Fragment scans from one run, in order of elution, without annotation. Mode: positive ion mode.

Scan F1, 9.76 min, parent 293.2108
strong (>30%): 293.2070
medium (5-30%): 91.0564 103.0499 105.0699 121.0978 131.0010 158.9574 159.9476 160.9863 173.1308 212.1006 215.0789 217.1298 247.2392 266.9565 275.2057 277.2107 291.2303

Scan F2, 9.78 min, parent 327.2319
strong (>30%): 327.2287
medium (5-30%): 250.9425 252.9545 267.8611 268.2782 310.1758 325.2148 325.3192
weak (<5%): 163.0761 173.0600 178.9982 198.9183 199.0447 222.8770 228.1970 294.9179 311.0035 318.7302

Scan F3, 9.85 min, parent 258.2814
strong (>30%): 105.0357 136.9344 148.0481 148.0650 149.0110 181.0677 184.0012 187.0535 187.1705 201.0570 202.9751 215.1956 217.7753 226.2500 233.0356 235.9949 256.2642 256.3023

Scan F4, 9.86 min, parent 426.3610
strong (>30%): 110.0271 124.1189 129.0719 192.9320 207.0356 208.9328 212.9796 220.9588 237.8911 288.2775 344.6775 350.1527 357.3996 359.1362 368.9250 392.3037 406.2375 424.3574

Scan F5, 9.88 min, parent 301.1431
strong (>30%): 301.1398
medium (5-30%): 105.0658 117.0670 127.1482 157.1035 159.1141 172.0900 180.9017 180.9285 181.1213 194.0033 200.9473 238.9452 258.2758 263.2332 280.0050 283.2078 285.2186

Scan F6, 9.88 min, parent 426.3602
strong (>30%): 426.3596
medium (5-30%): 139.1112 145.1037 180.9820 188.9172 191.1779 251.1346 300.9362 309.2756 331.2110 331.7582 334.9521 367.1522 367.2776 383.1660 392.1579 401.1819 413.7246

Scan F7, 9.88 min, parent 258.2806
strong (>30%): 258.2787
medium (5-30%): 109.0980 125.0942 126.1068 132.9282 132.9948 138.9423 161.1276 167.0547 174.9712 183.9580 185.9283 198.9380 226.1153 232.9283 246.9794 251.9206 256.2956

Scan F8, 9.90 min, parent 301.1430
strong (>30%): 301.1408
medium (5-30%): 107.0848 121.0649 121.1019 135.1240 157.1035 161.0973 173.1228 178.0967 196.9165 199.1514 212.1527 222.1734 241.1994 258.2816 280.9383 285.2192 299.1644

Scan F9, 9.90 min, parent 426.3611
strong (>30%): 426.3550
medium (5-30%): 95.0863 137.1325 152.0731 196.0601 246.8575 275.1541 298.2116 311.6638 319.9536 369.0359 380.1249 382.8770 390.1820 401.1756 402.1684 407.2118 409.2999

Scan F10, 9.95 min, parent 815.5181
strong (>30%): 184.0722 815.5089
medium (5-30%): 124.9986 150.1307 185.0831 336.9330 357.1967 396.9215 486.8950 507.1034 545.8383 611.0231 639.3203 661.3204 734.4322 812.6636 813.6710 813.7103

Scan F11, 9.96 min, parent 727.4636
strong (>30%): 727.4616
medium (5-30%): 184.0742 330.0351 419.8069 470.1865 509.8319 510.9379 531.8912 539.5839 560.3992 597.8663 602.0536 621.1000 622.6882 638.7367 646.1063 684.0272 707.4955

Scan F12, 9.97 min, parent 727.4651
strong (>30%): 727.4558
medium (5-30%): 146.9774 222.1468 313.1906 348.0965 373.1651 375.2170 388.8585 393.3058 415.7432 423.5094 450.2410 500.4789 542.8341 601.3360 645.2264 651.4493 698.9617

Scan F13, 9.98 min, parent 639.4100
strong (>30%): 639.4036
medium (5-30%): 135.0107 188.0566 199.0869 251.1537 272.1583 337.1120 341.2074 359.2307 364.2916 385.9050 433.1515 446.0364 454.0708 455.3822 553.3078 575.2377 619.1622

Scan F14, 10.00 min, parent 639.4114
strong (>30%): 639.4047
medium (5-30%): 289.1365 327.2318 337.1063 338.1133 342.2122 345.2026 366.9249 380.9869 391.1970 402.1725 429.8278 442.8058 472.8442 504.8650 532.1529 566.2564 575.2377

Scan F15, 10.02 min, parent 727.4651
strong (>30%): 727.4578
medium (5-30%): 158.9624 199.0924 260.1105 270.9742 327.2523 329.2076 332.8611 391.1890 396.8738 401.2629 419.1790 421.1816 505.1377 622.0524 705.6808 708.0036 720.8500

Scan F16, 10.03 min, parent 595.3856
strong (>30%): 327.2291 595.3795
medium (5-30%): 144.0365 186.0858 230.1191 247.0608 281.2886 291.1976 293.2082 332.2151 339.8947 348.9138 378.8532 415.5117 523.2334 523.2925 531.0744 553.6728

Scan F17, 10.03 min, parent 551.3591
strong (>30%): 551.3524
medium (5-30%): 218.9576 219.0872 243.9487 244.1166 249.1705 251.9269 256.2954 262.0947 287.1534 295.1949 325.2008 343.2234 415.1913 461.9586 480.2122 508.2193 529.8185

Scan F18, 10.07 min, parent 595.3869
strong (>30%): 595.3817
medium (5-30%): 162.9390 243.1131 271.1578 288.1999 325.2045 327.2292 328.2315 341.8091 416.5023 491.6978 494.4200 509.2789 510.2770 532.0014 533.9955 539.4314 542.9825

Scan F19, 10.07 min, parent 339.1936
strong (>30%): 339.1939
medium (5-30%): 107.0848 168.8705 192.9459 198.9662 204.9307 218.8664 229.0396 235.9644 250.2493 268.8882 285.0798 293.1879 297.0992 315.1624 337.1031 337.1894 337.2842

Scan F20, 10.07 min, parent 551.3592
strong (>30%): 551.3549
medium (5-30%): 135.0037 171.0578 172.0666 214.1169 228.0287 287.1468 327.2183 328.2262 331.1605 339.1871 363.4374 422.9076 425.2108 449.8526 465.2489 480.2472 549.3684

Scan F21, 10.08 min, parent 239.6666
strong (>30%): 117.0714 126.0801 129.0577 133.0821 143.0685 151.0881 167.0882 168.0672 174.0774 189.1307 204.1167 209.1072 213.9742 217.9811 218.1349 218.9783 225.1474 226.1549

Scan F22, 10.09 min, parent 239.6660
strong (>30%): 109.1043 114.0399 125.8969 126.0756 143.0724 151.0857 154.1144 156.0814 157.0910 165.1053 168.0826 171.9465 176.9036 190.1008 204.1280 218.1343 225.1442 227.9386

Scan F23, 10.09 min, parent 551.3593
strong (>30%): 551.3525
medium (5-30%): 215.0870 216.0958 331.1858 448.5112 465.2446 468.9056 469.9836 499.7133 537.0212
weak (<5%): 127.0360 246.1045 283.0873 288.9436 383.9097 428.0677 466.2418 487.0354

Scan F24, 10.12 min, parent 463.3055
strong (>30%): 463.3039
medium (5-30%): 128.0452 173.0757 280.1582 300.9121 312.9193 317.1936 370.9423 376.8763 377.1932 384.9281 386.1981 408.9698 415.3292 419.2890 420.2268 421.0677 439.2114

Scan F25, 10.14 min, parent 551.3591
strong (>30%): 551.3541
medium (5-30%): 155.0646
weak (<5%): 134.9991 170.0856 184.0930 199.0925 201.0743 271.1643 287.1477 305.1456 378.8572 383.6563 395.8951 398.9183 480.9845 492.9739 510.2902 545.1781

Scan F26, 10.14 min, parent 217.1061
strong (>30%): 217.1030
medium (5-30%): 134.9944 160.9231 174.9870 187.1243 188.1248 195.1193 196.1325 198.1136 204.1138 215.1256

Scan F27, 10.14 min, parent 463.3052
strong (>30%): 463.3001
medium (5-30%): 112.0487 139.0455 185.0962 201.0912 213.1540 215.0874 219.0342 259.9854 271.9022 274.9660 285.1369 286.0483 296.9482 337.1596 390.8978 423.1449 461.3728

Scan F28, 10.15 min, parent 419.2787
strong (>30%): 419.2744
medium (5-30%): 131.9709 150.1307 182.1083 185.0827 204.9591 219.9453 247.1265 293.1230 306.9456 321.8289 333.1771 339.9828 350.8868 361.2363 380.9091 382.2503 399.2602

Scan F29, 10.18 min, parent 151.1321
strong (>30%): 134.0954 135.1038 151.1302
medium (5-30%): 120.0806 136.1070
weak (<5%): 122.0944

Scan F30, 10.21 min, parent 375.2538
strong (>30%): 375.2506
medium (5-30%): 95.0844 131.0010 143.0852 148.9018 180.9527 183.8394 235.8942 249.0978 250.9519 295.2361 299.9878 303.1501 319.8399 320.7303 331.1968 350.1008 373.2316

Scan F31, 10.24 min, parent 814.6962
strong (>30%): 184.0735
medium (5-30%): 185.0771 288.9269 327.2320 336.8528 434.1173 442.9819 463.8173 484.2201 485.0262 517.1921 546.9271 589.1829 643.9971 644.0544 645.7576 648.0202 748.7075

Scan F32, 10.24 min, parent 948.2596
strong (>30%): 325.2125 327.2273 328.2292 644.0043
medium (5-30%): 323.1939 326.2226 329.1934 332.2081 332.2371 343.2199 402.9274 566.2045 600.2826 645.0143 648.1013 687.1005 741.7750 907.6215

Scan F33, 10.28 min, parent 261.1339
strong (>30%): 261.1309
medium (5-30%): 137.9728 150.8949 151.9725 171.0317 192.1561 195.0390 201.9840 210.0390 211.9817 218.9341 219.0755 220.9411 237.9066 238.1184 259.0941 259.1838 259.2724

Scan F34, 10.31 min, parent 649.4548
strong (>30%): 649.4519
medium (5-30%): 299.8740 313.2011 319.2280 322.9331 328.2294 343.2055 344.2249 345.2412 346.2725 347.2781 440.1213 557.7875 560.6772 601.4727 625.0543 626.2142 630.7094

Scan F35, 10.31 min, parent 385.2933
strong (>30%): 327.2278
medium (5-30%): 151.0359 202.1029 212.1586 243.0761 255.9611 274.0297 303.0010 343.2162 345.2359 352.6861 361.8570 361.8873 365.1544 365.7425 368.2719 369.8623 385.2923

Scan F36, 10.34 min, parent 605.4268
strong (>30%): 605.4196
medium (5-30%): 254.1241 301.1471 304.6801 312.8948 313.2117 323.9246 327.2304 328.2362 346.2462 421.8687 454.9237 461.8134 537.8380 565.6552 577.1774 577.2418 578.7515

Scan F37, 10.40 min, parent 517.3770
strong (>30%): 143.0135 180.9607 218.0810 263.1204 282.8631 327.2355 329.2153 342.9507 369.1852 401.2711 414.9077 424.1978 433.2058 434.8182 436.2013 438.1820 478.5609 507.9104

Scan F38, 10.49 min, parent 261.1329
strong (>30%): 106.0739 110.9749 156.8866 162.9670 163.1474 172.9868 178.9823 188.0784 189.0815 204.1394 208.0766 219.0696 220.1255 226.1424 236.9254 238.9497 245.9706 259.2824

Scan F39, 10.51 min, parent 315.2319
strong (>30%): 315.2286
medium (5-30%): 133.1028 135.0038 149.0718 163.1398 169.9897 175.9203 208.9186 235.8911 237.0479 250.9393 258.2747 279.0236 281.0852 290.9431 299.1989 313.1237 313.2134

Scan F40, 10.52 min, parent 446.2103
strong (>30%): 330.1659 446.2079
medium (5-30%): 134.9899 154.9557 179.0649 206.1004 271.1284 317.1562 366.1552 372.1841 402.1885 414.1825 415.1847 418.2024 426.3252 427.3269 443.2857 443.3105

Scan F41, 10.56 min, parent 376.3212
strong (>30%): 376.3188
medium (5-30%): 260.9009 323.9676
weak (<5%): 215.9321 216.2481 230.9502 265.9495 292.9222 296.0951 301.1540 311.9486 313.1942 328.9803 349.0032 358.9932 366.1667 367.9932 373.6575

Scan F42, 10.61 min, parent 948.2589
strong (>30%): 327.2272 328.2301 329.2441 644.0060
medium (5-30%): 309.2211 325.2103 326.2140 329.2747 330.2496 331.2222 512.2976 549.8726 595.8876 662.9031 768.7213 793.1581 878.7811 932.0424

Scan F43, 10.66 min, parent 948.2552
strong (>30%): 327.2296 328.2328
medium (5-30%): 184.0716 226.9483 283.2081 325.2107 329.2442 329.2874 330.2654 452.9988 643.8829 644.0128 646.0124 798.7844 815.1965 833.1881 850.7955 923.8159

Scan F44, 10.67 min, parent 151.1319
strong (>30%): 134.0963 135.1041
medium (5-30%): 120.0801 136.1061 151.1303

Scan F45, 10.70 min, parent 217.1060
strong (>30%): 217.1043
medium (5-30%): 109.0503 114.9984 119.0153 120.0859 132.0007 133.9284 135.9257 146.9991 147.9877 167.0111 172.0928 173.1020 174.9938 199.1179 214.9448

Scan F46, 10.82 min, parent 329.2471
strong (>30%): 327.2279 329.2441
medium (5-30%): 147.1212 243.2128 254.1020 262.8591 271.2391 278.0904 280.9385 285.2682 286.3133 287.3080 296.8765 306.1445 309.2900 327.3761
weak (<5%): 239.1455 284.9859

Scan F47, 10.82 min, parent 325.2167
strong (>30%): 122.1052 134.9414 197.0480 230.1918 250.1613 259.8252 262.9297 277.2480 285.2783 285.9745 286.3122 287.3171 296.1945 302.1565 323.1958 323.2553 323.3125

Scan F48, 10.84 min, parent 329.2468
strong (>30%): 327.2285 329.2439
medium (5-30%): 117.9992 150.1382 164.9446 187.1136 203.1484 217.0860 237.0726 262.1143 280.0819 284.8214 286.3151 287.3081 288.1089 290.2546 307.2110
weak (<5%): 115.0560

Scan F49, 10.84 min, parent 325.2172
strong (>30%): 175.9495 186.2245 239.9063 282.9737 286.3049 298.9375 319.9291 323.1985 325.2124
medium (5-30%): 139.0739 153.0147 189.1582 214.0180 256.9046 274.8772 281.1087 285.2750 301.8972

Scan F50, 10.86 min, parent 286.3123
strong (>30%): 286.3095
medium (5-30%): 157.1017 269.2243
weak (<5%): 109.1009 111.0819 131.0809 133.0983 147.1165 159.1232 161.1304 173.1014 185.1289 213.1600 229.2085 249.2242 265.2458 268.3027 279.7823

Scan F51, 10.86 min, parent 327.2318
strong (>30%): 327.2291
medium (5-30%): 130.0416 213.9016 215.0937 215.1784 234.9416 256.0728 271.2367 283.0407 285.2774 286.3079 287.3123 291.2591 303.2958 303.7050 306.9251 325.2150 325.2766

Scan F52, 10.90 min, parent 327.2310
strong (>30%): 325.2135 327.2289
medium (5-30%): 97.1016 121.1010 150.9146 183.9150 186.2196 201.1647 212.8811 223.0050 229.1000 255.9994 269.2289 284.9557 285.2715 286.3113 289.9393 325.2693

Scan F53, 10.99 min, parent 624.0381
strong (>30%): 622.0292
medium (5-30%): 455.9843 477.9877 540.0052 558.0145
weak (<5%): 393.9672

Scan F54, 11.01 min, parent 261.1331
strong (>30%): 261.1298
medium (5-30%): 147.0015 147.1005 157.9954 178.9371 191.0294 203.1454 217.1416 229.0939 254.9305 255.0640 257.1980 259.0909 259.2909

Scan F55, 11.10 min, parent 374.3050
strong (>30%): 374.3016
medium (5-30%): 121.0650 131.0854 159.1257 200.9193 205.9035 212.9189 251.9399 255.2327 256.8919 257.1120 264.2646 267.0250 315.2235 328.8759 330.9146 331.2405 339.2790

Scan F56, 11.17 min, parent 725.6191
strong (>30%): 374.3026
medium (5-30%): 218.9167 265.0514 315.0002 334.7814 336.2651 359.1744 375.3041 392.8997 420.9334 479.1536 534.8517 542.4769 543.4608 623.4288 666.3923 676.6966 723.4714

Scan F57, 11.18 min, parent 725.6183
strong (>30%): 374.3031
medium (5-30%): 375.3073 448.8024 542.4451
weak (<5%): 136.9136 214.9448 270.9876 543.4717 723.4391

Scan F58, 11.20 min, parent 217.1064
strong (>30%): 217.1046
medium (5-30%): 109.0960 117.9949 152.0941 156.9714 158.9700 165.9556 171.0318 175.0819 176.1131 182.1138 188.0566 191.1230 203.1001 206.1462 211.2175 214.1635
weak (<5%): 142.0135

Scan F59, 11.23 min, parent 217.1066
strong (>30%): 211.2002 217.1051
medium (5-30%): 143.0898 145.0970 155.0846 156.0924 166.0531 174.9713 180.0676 182.1119 183.1061 192.9957 205.1245 212.2079

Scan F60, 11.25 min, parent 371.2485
strong (>30%): 117.9992 120.9730 158.1030 170.0544 177.1341 252.1547 255.2453 284.9691 291.8436 328.0786 328.2308 328.2547 334.0171 358.0071 362.2435 362.7323 365.2459 369.3777

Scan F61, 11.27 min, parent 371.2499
strong (>30%): 129.9803 180.9528 230.1163 238.9516 287.8353 317.1868 324.3211 340.0052 366.9099 371.2484
medium (5-30%): 98.9875 162.9493 264.2626 274.9366 313.9379 327.1241 364.2614 369.2965

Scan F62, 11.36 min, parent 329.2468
strong (>30%): 327.2320 329.2424
medium (5-30%): 175.9494 213.1367 215.9322 251.1003 257.0737 262.9231 264.9347 266.9046 267.8972 268.9341 270.2346 286.3064 289.1488 290.8856 305.9878 309.2235

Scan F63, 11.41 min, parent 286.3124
strong (>30%): 286.3094
medium (5-30%): 109.0462 115.0497 154.0776 157.1037 171.1109 187.1109 188.9147 213.1688 220.9373 228.0560 237.9007 245.1286 245.1909 269.2355 272.1815 283.2216 284.2090

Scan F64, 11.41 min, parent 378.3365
strong (>30%): 378.3340
medium (5-30%): 215.1025 232.9995 236.8919 243.0081 293.1745 295.1508 321.1798 322.9943 330.6938 332.0995 333.8099 335.2842 340.8682 354.2242 354.9063 371.2457 376.1934

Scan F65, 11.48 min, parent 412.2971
strong (>30%): 376.3175 377.3188 412.2931
medium (5-30%): 113.9720 159.9804 221.8623 241.9668 244.9198 296.1158 331.2079 331.8964 341.2210 347.1971 351.6556 353.2024 378.3256 410.2189 410.3479

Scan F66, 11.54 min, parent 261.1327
strong (>30%): 261.1290
medium (5-30%): 121.0694 127.8810 161.0369 203.1427 218.8784 222.1796 247.1205 247.9001 259.0858 259.2866

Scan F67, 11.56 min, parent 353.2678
strong (>30%): 353.2644
medium (5-30%): 185.0097 239.0624 249.9253 251.1894 256.2638 277.1950 295.1952 302.2222 303.3058 310.2266 319.1321 331.3034 333.2754 335.2924 336.1373 336.2896 347.0726

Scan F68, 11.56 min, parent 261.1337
strong (>30%): 261.1307
medium (5-30%): 96.0845 130.0643 143.0757 165.0033 184.9366 196.9641 204.9336 215.1929 222.0994 222.1925 226.2233 241.1285

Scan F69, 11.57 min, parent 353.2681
strong (>30%): 353.2658
medium (5-30%): 90.9482 107.0848 115.9522 141.1279 175.1452 183.1385 184.0715 262.9301 268.9667 299.2679 307.2911 313.7404 321.3259 330.9760 335.2924 336.3185 338.3411

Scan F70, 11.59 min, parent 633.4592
strong (>30%): 633.4516
medium (5-30%): 226.9512 325.2119 326.2107 328.2300 329.2426 330.2486 331.3961 338.0959 351.2376 353.2699 362.9293 376.9076 411.0858 477.1646 497.8868 511.8698 513.1313

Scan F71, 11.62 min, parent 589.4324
strong (>30%): 147.0740 205.1274 304.2589 305.2597 305.2953 320.8872 391.8548 425.3136 426.8171 427.3188 433.2097 442.3287 446.2509 501.9985 542.9410 567.3275 577.2492 586.0538

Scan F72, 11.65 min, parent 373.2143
strong (>30%): 373.2126
medium (5-30%): 156.1398 161.0066 162.0107 179.0703 247.9283 257.0929 267.1714 271.1515 293.1813 299.2404 313.1732 330.2368 332.7345 339.9905 355.9530 358.9444 371.2493

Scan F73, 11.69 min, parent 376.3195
strong (>30%): 376.3167
medium (5-30%): 242.9087 257.0449 264.1480 282.8765 293.2390 306.1444 316.8745 317.1796 334.2389 334.3626 335.1527 337.7482 341.0884 354.8723 374.2655 374.2979 374.3660

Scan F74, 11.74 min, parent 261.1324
strong (>30%): 261.1295
medium (5-30%): 122.0964 127.0047 174.9924 205.1445 213.0031 221.1484 222.1855 245.1129 258.2731 259.2019 259.2841

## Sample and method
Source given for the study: mixed oral bacterial isolates
Instrument: maXis
This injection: material: biofilm extract
Project: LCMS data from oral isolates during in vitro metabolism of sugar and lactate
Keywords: oral bacteria
Accession: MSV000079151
